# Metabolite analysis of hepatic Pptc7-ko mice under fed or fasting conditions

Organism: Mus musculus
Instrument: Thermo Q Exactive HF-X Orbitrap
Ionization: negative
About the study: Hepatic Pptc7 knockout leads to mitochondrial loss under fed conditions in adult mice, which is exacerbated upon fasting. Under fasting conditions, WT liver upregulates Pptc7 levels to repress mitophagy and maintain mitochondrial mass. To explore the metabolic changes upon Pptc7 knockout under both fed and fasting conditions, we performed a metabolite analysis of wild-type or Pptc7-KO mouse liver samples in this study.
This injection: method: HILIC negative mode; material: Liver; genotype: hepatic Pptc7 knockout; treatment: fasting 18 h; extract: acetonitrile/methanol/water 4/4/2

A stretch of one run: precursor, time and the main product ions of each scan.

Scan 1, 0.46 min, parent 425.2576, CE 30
(61.987 1)
(80.964 1)
(96.959 4)
(325.183 1)
(340.203 6)
(368.235 3)
(425.258 100)

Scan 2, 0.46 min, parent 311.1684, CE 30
(183.010 1)
(274.881 1)
(292.892 1)
(311.168 100)

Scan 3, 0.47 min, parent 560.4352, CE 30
(124.006 1)
(336.222 1)
(560.435 100)

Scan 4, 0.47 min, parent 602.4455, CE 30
(336.221 5)
(350.237 100)
(364.253 6)
(602.445 8)

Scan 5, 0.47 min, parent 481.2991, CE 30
(96.959 5)
(124.006 2)
(481.299 100)

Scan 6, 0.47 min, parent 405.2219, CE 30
(287.144 1)
(299.144 1)
(390.199 4)
(405.222 100)

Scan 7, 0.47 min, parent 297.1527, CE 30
(183.010 1)
(297.153 100)

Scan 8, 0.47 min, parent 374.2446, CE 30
(374.245 100)

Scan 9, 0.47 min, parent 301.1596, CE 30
(286.136 3)
(301.160 100)

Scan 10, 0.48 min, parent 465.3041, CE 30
(96.959 18)
(465.304 100)

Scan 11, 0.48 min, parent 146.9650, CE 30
(61.987 100)

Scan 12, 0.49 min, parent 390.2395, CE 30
(372.229 1)
(390.240 100)
